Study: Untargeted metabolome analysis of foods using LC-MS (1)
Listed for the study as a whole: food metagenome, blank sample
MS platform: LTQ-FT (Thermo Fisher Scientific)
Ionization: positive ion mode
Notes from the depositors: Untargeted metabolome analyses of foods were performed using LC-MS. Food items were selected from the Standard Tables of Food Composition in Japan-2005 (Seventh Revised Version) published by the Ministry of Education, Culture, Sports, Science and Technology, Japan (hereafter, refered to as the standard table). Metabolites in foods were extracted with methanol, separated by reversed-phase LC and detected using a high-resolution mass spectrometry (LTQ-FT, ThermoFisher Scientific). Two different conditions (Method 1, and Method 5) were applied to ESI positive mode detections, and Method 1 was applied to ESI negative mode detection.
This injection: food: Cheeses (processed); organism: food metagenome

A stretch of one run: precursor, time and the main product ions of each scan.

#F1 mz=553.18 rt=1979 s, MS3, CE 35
213.0728	59
230.1689	999
329.2369	38

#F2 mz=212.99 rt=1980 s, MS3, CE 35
185.0261	999

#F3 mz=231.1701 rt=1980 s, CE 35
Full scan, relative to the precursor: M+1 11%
71.9206	999
86.0170	21
131.9360	635
185.0780	572
213.0642	665

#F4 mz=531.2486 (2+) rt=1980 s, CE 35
199.1499	67
227.0935	99
310.1871	29
369.2794	22
411.3092	27
425.7283	26
473.6921	104
474.7715	53
482.4809	999
522.5124	159
668.4023	39
737.4188	128
738.5540	25
817.4235	62
818.3331	34
835.4211	782
836.3963	174
948.4891	58

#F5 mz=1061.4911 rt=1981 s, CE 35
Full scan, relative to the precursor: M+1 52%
817.5708	24
945.5669	44
963.5244	999
1043.4351	56

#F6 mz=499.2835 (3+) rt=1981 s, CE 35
422.7640	314
440.5288	22
446.4813	195
450.0826	109
455.8072	999
456.7308	43
484.1118	34
569.1957	56
624.7782	55
633.6306	999
674.2296	89
680.2192	58
683.1761	967

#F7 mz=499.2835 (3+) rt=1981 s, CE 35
422.7910	294
446.4654	175
450.1681	71
455.8863	999
484.1208	31
487.5677	25
488.1877	21
569.1114	92
625.1190	28
633.4470	539
634.1380	487
674.1794	44
680.2366	37
682.9595	481
683.6404	427

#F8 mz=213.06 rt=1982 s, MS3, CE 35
185.1582	999

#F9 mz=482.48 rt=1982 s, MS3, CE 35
199.1262	24
227.0806	157
346.3356	176
347.0747	30
360.7184	145
369.3122	245
383.2743	35
424.3900	42
425.7763	999
426.4540	171
428.2470	32
439.7641	698
440.4836	186
459.6999	31
473.7180	993
474.5196	145

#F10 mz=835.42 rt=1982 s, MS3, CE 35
591.2601	24
668.4858	58
719.6262	79
737.4412	999
817.4645	244

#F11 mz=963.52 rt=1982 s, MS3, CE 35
573.2409	115
636.3210	93
650.4337	225
651.3804	330
654.3775	221
668.3958	410
701.8998	125
702.5369	206
703.4189	147
704.4128	98
719.8322	266
720.4467	642
737.4641	999
789.5140	116
799.4349	233
800.4540	97
817.4125	848
835.6489	223
927.4590	102
933.6449	147
945.5229	874
946.6306	168

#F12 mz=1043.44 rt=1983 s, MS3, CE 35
779.2535	21
817.5865	44
945.5991	999
1025.5907	52

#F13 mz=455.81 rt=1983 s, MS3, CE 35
183.0677	33
226.1496	67
337.1346	62
340.1909	23
342.6601	52
364.4037	46
371.3575	28
374.0428	59
379.8814	54
388.0077	61
399.6795	31
412.9200	229
418.0528	182
422.7680	295
434.8567	260
437.3979	65
439.2228	55
440.5155	987
444.1149	81
446.4964	999
447.4301	102
452.5199	24

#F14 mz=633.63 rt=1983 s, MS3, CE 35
234.9609	26
475.8303	38
492.2206	40
520.5142	21
540.0207	20
547.4246	24
548.4933	49
555.6640	22
564.9460	158
569.4715	45
576.8891	20
606.7628	28
610.7783	55
615.7296	108
616.4925	111
619.6062	128
624.6879	999
625.6136	23

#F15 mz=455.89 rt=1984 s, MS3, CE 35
337.3946	40
340.2952	36
370.4149	74
373.9940	45
376.3668	82
379.5675	116
412.7883	104
413.5607	48
417.4345	55
422.5317	154
423.1652	99
424.4173	40
429.5572	49
434.7786	142
435.6968	47
436.9836	101
438.8185	40
440.6000	899
444.0885	181
445.0152	38
446.5548	999
447.6258	275

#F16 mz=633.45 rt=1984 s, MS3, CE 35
422.1622	24
492.3884	28
498.2225	26
500.6226	25
528.3976	29
530.9156	34
540.2152	56
548.2639	95
549.1575	27
555.5358	29
556.5617	22
564.9372	296
569.2985	33
576.7551	26
577.4927	23
599.1143	23
607.2719	26
611.0728	85
615.8625	212
616.7411	55
619.7729	310
624.7617	999

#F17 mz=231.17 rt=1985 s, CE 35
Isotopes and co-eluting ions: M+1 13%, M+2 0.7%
71.9476	999
85.9954	22
132.0274	589
185.0911	503
202.7911	78
213.0836	622

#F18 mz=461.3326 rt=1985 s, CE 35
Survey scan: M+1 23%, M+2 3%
169.0601	21
197.0624	25
200.9970	20
231.1593	438
243.1804	46
261.1883	65
330.0670	78
354.1559	31
362.9171	59
374.3945	49
402.2140	25
411.4893	999
412.4337	90
413.3149	31
418.2282	80
418.9652	21
423.4871	222
424.3621	21
433.4729	151
442.4901	197
443.3642	100
452.4728	134

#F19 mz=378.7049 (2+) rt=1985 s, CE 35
226.0762	176
251.1334	49
263.2271	597
264.1981	73
296.2402	29
305.2243	117
312.6631	141
321.3844	613
339.2963	52
355.9997	156
361.1099	82
369.7490	375
370.3856	530
400.2784	37
466.3152	32
476.3847	100
477.4234	54
494.3570	999
495.4337	174
513.2560	283
514.3561	49
609.4872	66

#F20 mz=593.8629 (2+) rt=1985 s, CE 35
225.1510	40
242.1027	131
279.1450	241
392.2697	33
464.5807	38
473.5867	454
528.3398	27
576.5968	127
585.2960	27
667.5246	282
668.6245	71
720.4966	38
764.6467	37
777.5029	21
795.6061	31
891.7409	21
908.6102	721
909.6557	280
945.5960	999
946.6138	387

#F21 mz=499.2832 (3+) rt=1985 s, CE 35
422.7576	325
446.4478	155
449.5384	28
450.1423	69
455.7895	884
456.4697	27
484.1953	20
569.1087	48
624.7045	32
633.6584	999
674.2161	82
680.2756	32
683.1922	757
690.2232	24

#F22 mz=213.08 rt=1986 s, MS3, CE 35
185.0394	999

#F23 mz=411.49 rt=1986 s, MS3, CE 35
185.1043	41
277.0414	22
317.1815	51
338.2170	24
359.9763	955
360.9315	32
364.8822	118
373.9435	999
402.4557	201

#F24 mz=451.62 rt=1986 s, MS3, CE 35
166.9590	44
197.1614	468
263.0315	68
302.3555	117
316.4919	141
339.6890	40
344.7704	287
348.0015	30
353.9286	622
364.9146	146
377.8436	193
379.7542	68
402.2938	242
403.7542	37
417.5285	656
418.4235	999
419.1593	611
424.5233	53
433.3534	442
434.0695	468
442.1210	94
443.4278	421

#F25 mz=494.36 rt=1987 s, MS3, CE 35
251.1767	22
339.1779	121
363.3455	141
379.2891	133
381.3917	135
389.2848	27
397.3620	52
407.3435	52
433.3550	104
449.2283	22
458.3310	44
459.3919	62
466.4154	265
476.4005	999
477.3581	378

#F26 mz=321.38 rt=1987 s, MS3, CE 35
120.1086	34
247.7400	22
263.1883	300
264.0751	26
289.9125	68
298.4518	80
312.6954	999
313.3820	139

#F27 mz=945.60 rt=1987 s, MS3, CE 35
440.4379	25
442.4770	28
455.3649	21
536.4285	79
550.3121	20
554.4597	68
568.5955	69
570.5626	25
632.5927	23
639.4766	47
649.6227	362
667.5933	999
720.6443	22
764.5042	23
910.5629	23
927.5598	52

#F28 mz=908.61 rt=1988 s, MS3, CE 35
455.6459	26
539.6136	31
568.6405	24
649.5042	60
667.5345	999
818.6375	34
873.6595	74
881.0767	23
890.8664	150
891.8333	80

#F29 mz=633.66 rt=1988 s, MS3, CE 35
235.2415	26
330.3116	22
456.5547	21
492.2368	27
547.6754	27
548.7167	22
555.9371	29
564.8834	191
565.5959	85
569.1874	65
576.9575	26
602.0414	44
610.4534	24
611.1805	21
615.7867	153
616.6236	54
619.5049	160
624.6431	999
625.4736	52

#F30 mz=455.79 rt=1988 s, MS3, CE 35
225.8792	38
235.2774	46
336.8984	88
340.5418	57
342.9311	134
355.4469	42
373.8209	90
379.7209	57
392.0740	58
400.0845	41
413.1491	106
418.1551	95
422.5835	319
431.5009	61
433.9917	102
435.2678	168
440.5485	465
441.3430	148
444.5078	99
446.4630	999
447.5305	379
449.7453	180

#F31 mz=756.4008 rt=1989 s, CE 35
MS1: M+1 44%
339.2831	50
363.2807	33
364.3384	85
379.4207	36
381.2797	40
382.2805	78
400.2476	62
407.3575	29
466.3501	68
476.3817	176
477.3942	47
494.3475	999
513.2692	33
591.3719	34
641.4321	165
738.4675	68
739.4142	42

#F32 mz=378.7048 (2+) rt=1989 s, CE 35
208.9928	39
226.0989	132
244.2034	39
251.1792	32
263.1232	589
264.1752	81
305.3391	132
312.8082	126
321.3375	654
355.9011	109
357.2353	38
361.0326	69
370.0420	999
370.8526	144
400.2652	46
476.4099	74
477.4547	42
494.3664	839
495.4061	220
513.2741	193
514.3287	94
609.3895	81

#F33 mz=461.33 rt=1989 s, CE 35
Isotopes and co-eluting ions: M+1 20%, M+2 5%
197.1459	49
231.1657	158
362.8457	25
373.6817	35
374.4022	26
411.4444	999
412.3635	87
423.4330	281
442.3013	24
451.9325	281
452.8554	30

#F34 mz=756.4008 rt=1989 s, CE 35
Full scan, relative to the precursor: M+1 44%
339.2936	52
363.2882	27
364.3069	90
365.3835	22
379.3422	37
381.3095	35
382.3242	91
400.2977	70
407.2867	32
466.4064	81
467.4051	25
476.3854	136
477.3368	86
494.3570	999
495.4225	295
513.3582	24
591.3900	44
641.4631	149
642.4666	63
738.5086	51
739.4658	91

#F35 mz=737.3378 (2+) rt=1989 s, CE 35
517.8577	29
566.8860	381
616.4912	99
679.4511	377
688.4137	49
719.4597	104
728.4210	999
1300.5873	66

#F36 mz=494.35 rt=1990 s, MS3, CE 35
251.0624	28
339.2690	131
357.3202	21
363.3066	124
379.3363	73
381.2523	137
407.4210	111
433.3075	38
449.3686	55
458.4110	27
459.3961	42
466.3553	228
476.3564	999
477.4062	234

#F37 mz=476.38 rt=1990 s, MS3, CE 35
224.3360	66
233.1792	53
235.2321	44
285.0195	33
303.5073	57
305.3583	53
321.3519	108
322.3399	120
339.3289	999
340.4281	80
344.1677	83
346.3732	57
361.4150	453
363.2747	121
364.2153	31
398.1409	29
430.4382	29
440.1820	55
448.4189	108
449.2411	88
458.5149	446
459.4669	284

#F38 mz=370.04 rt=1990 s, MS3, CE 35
165.9412	33
209.1856	48
227.5172	22
235.2295	21
241.1531	22
247.8444	30
251.0818	42
263.1240	913
264.2525	84
296.4592	158
297.3928	27
311.5402	28
312.8807	201
321.2943	999
339.0981	92
347.1884	179
349.0644	23
351.2307	45
356.0321	323
361.1701	772
361.8086	78

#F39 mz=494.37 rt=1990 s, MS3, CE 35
322.3773	35
339.3236	149
363.3010	107
379.2949	128
381.3254	143
397.4211	37
407.4136	121
433.2785	52
450.4680	28
458.3367	24
459.3489	85
466.3221	229
467.2669	24
476.3485	999
477.2854	282

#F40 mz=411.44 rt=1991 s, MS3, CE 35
157.1346	33
236.1689	32
303.2806	21
314.4387	33
317.1861	100
360.0345	999
364.9332	186
373.8675	822
374.9435	24
402.2625	65
402.9172	64
405.3394	21

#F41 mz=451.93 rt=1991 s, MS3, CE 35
117.5726	24
189.0926	29
197.1473	165
197.9723	198
248.8005	23
277.1648	29
302.1552	163
316.2261	98
330.4544	161
344.7256	186
345.3658	226
353.9346	999
355.2604	26
387.3434	61
400.9252	35
402.3622	289
404.0649	46
414.6842	61
417.6292	154
418.9606	227
433.3602	30
443.2214	172

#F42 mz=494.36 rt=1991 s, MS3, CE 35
339.2736	116
351.4190	23
357.4047	34
363.2481	133
379.2596	73
381.2158	171
407.3592	94
433.3625	34
449.4295	28
459.4509	26
466.3334	181
476.3706	999
477.3041	287

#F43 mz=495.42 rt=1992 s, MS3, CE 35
322.1352	22
339.0847	43
340.2964	105
358.2469	31
364.3180	77
367.0309	34
380.4391	35
381.2596	75
382.3313	113
397.4082	25
408.4277	77
434.3786	71
450.4899	37
459.4568	30
460.3346	47
467.3720	282
476.4142	22
477.3884	999
478.3411	243

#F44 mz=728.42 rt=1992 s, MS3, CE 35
425.4317	36
469.5435	36
475.4841	27
500.0449	37
509.3839	24
517.8563	449
527.0873	31
554.5331	57
557.8776	70
558.5248	60
566.8158	923
567.5402	53
616.4256	179
670.5770	68
677.7399	28
679.4094	999
680.1462	62
683.5862	30
705.5326	32
710.3961	23
719.5396	51

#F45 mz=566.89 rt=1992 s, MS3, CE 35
352.0605	33
412.2042	56
449.3447	37
498.4295	49
500.2227	21
509.2298	23
517.8810	999
546.1153	21
554.2877	23
558.2837	57

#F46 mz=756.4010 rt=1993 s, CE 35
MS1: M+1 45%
339.2872	75
363.2766	34
364.3207	86
379.2695	48
381.2945	34
382.3000	86
400.3029	56
407.3309	35
466.4134	91
476.3687	157
477.4390	44
494.4453	999
513.3952	28
591.4001	26
641.5345	163
738.4675	82
739.5328	57

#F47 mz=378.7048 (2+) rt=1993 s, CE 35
226.2019	148
244.1452	42
251.1481	47
263.1298	512
264.1968	70
305.3190	131
312.8114	120
321.3729	631
339.2381	42
355.9221	137
357.1555	31
361.0974	77
370.0674	863
370.7837	150
400.3041	36
476.4861	83
477.3473	60
494.3591	999
495.3834	215
513.3036	215
514.2890	54
609.3585	62

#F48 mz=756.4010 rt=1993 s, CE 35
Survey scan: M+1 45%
251.1853	20
339.2664	50
363.2371	31
364.2664	82
379.3501	34
381.3746	36
382.3173	75
400.2287	72
407.3954	29
466.3604	61
467.3947	28
476.3521	125
477.3499	101
494.3635	999
495.3309	263
513.3041	24
591.3594	38
641.4230	133
642.4232	64
738.4845	58
739.4412	76
740.4952	28

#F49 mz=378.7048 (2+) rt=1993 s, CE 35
226.1055	143
251.1592	57
263.1579	647
264.1220	146
296.3629	46
305.4814	177
312.6978	75
321.4865	675
322.3120	80
339.1929	47
356.0890	136
357.2444	42
361.1830	67
370.1057	998
370.9066	302
476.3730	83
494.3576	999
495.3770	381
496.4652	66
513.2514	242
514.3794	120
609.4387	56

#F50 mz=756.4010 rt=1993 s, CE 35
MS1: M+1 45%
339.3564	48
340.3284	57
364.3098	76
365.3743	83
380.7003	51
382.4402	63
383.3453	96
466.4133	48
467.3244	74
476.4978	65
477.3255	179
478.3168	141
479.3188	52
494.3859	466
495.3847	999
496.4510	518
592.4279	45
642.4335	163
643.5204	141
739.6898	55
740.4992	148
741.4258	82

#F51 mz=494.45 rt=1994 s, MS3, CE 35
251.1163	25
339.2770	114
357.2902	27
363.1631	136
379.3997	69
381.3370	141
407.3310	120
433.2992	38
449.2923	21
458.3385	36
459.4429	52
466.4079	220
476.3639	999
477.3272	253

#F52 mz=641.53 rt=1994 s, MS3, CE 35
221.1130	93
224.3919	39
235.3187	44
250.9822	26
263.2330	113
273.2726	25
343.2624	123
351.2134	102
361.4317	274
362.1913	31
364.2786	209
376.3566	49
379.4053	999
382.2748	311
400.2997	290
458.5313	35
459.3835	30
476.5065	68
513.3141	23
523.2216	25
623.3870	54
624.5007	51

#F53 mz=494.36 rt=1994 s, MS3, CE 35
251.2287	49
339.3302	150
357.3138	63
363.2861	156
378.7177	20
379.3799	135
381.3451	193
397.3375	26
407.2113	110
433.4531	49
458.2575	26
459.4138	38
466.3724	315
476.3228	999
477.3487	356

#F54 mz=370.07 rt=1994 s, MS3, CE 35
208.9946	30
227.2000	44
251.2125	60
263.1746	788
264.2979	117
289.8464	20
296.6195	80
312.7162	176
321.2885	999
322.2966	24
326.3300	39
337.8023	72
339.5012	31
346.9207	233
347.8174	37
352.1601	42
352.9539	27
355.8852	383
361.1692	942
361.9315	156

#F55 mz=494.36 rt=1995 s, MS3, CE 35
251.1082	27
339.3119	107
357.2910	24
363.1888	148
379.2848	86
381.2349	151
397.3438	34
407.3783	76
433.3332	41
449.4199	22
458.5846	20
459.3961	35
466.3634	182
467.3416	21
476.3331	999
477.3200	270

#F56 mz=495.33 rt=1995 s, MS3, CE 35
251.3582	23
339.2701	29
340.3021	58
358.1276	23
363.0685	56
364.2870	81
379.3440	20
380.3958	69
381.2696	36
382.2207	96
407.4736	38
408.2092	77
434.4355	42
450.5616	53
459.3998	53
460.4130	33
467.3653	239
476.4118	75
477.3671	999
478.3774	242

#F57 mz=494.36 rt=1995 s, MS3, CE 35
251.1115	37
322.2876	27
335.2596	20
339.2805	127
357.3257	29
363.2481	194
379.4342	119
381.3361	188
407.4113	110
433.4104	46
449.3633	41
458.2661	21
459.4554	47
466.4396	306
476.3602	999
477.3526	379
478.4247	21

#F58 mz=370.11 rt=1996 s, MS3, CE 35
165.9500	28
209.1206	52
217.0475	27
226.1082	74
235.4005	52
253.1590	37
263.1752	956
264.1998	152
269.5647	31
287.8374	24
294.0939	27
297.1093	245
312.9274	140
321.3519	682
322.5283	23
347.3211	274
352.2740	319
353.1253	25
355.8729	370
356.5079	122
361.1280	999
361.8128	458

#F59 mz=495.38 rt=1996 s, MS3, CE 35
339.3192	59
340.4070	104
363.2720	36
364.2783	124
380.3322	51
381.5984	65
382.3483	103
407.7203	28
408.4149	84
434.4608	53
450.4298	34
460.3921	31
467.4341	258
477.3465	999
478.3681	390
479.3914	57

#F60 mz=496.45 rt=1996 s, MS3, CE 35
331.2422	29
339.3303	28
340.3775	30
341.3292	71
358.2634	21
359.3565	27
363.3250	26
364.3737	62
365.3230	35
368.2776	35
380.2566	35
381.4500	23
382.2198	102
383.4101	89
409.4417	80
435.5927	35
451.4106	45
461.4170	22
468.3263	185
476.1988	29
478.3510	999
479.3522	259

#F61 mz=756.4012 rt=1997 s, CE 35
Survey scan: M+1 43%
235.1316	21
339.3327	57
363.2153	33
364.3235	76
379.3213	28
381.3131	48
382.2355	83
400.3149	65
407.3773	30
466.4616	74
476.3711	184
477.3710	56
494.3312	999
513.2398	27
591.4165	36
641.4905	163
738.4203	83
739.4789	55

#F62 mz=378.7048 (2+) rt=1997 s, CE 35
208.9807	28
226.0914	125
244.0993	28
251.1711	51
263.1409	592
264.2435	81
305.3279	133
312.7296	59
321.4031	620
355.9993	168
361.0352	89
370.0298	766
370.9344	153
400.1917	35
466.3884	30
476.3592	98
477.4414	37
494.3490	999
495.3325	236
513.2458	242
514.3256	91
609.3364	70

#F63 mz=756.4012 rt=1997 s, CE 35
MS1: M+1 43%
339.2609	67
363.2985	31
364.3357	79
379.2856	43
381.3101	35
382.2589	87
400.2684	70
407.2739	26
466.3675	65
476.3691	130
477.3759	92
494.3529	999
495.3967	256
513.3179	34
591.3871	30
641.4591	173
642.5206	58
738.4582	77
739.5053	65
740.5523	29
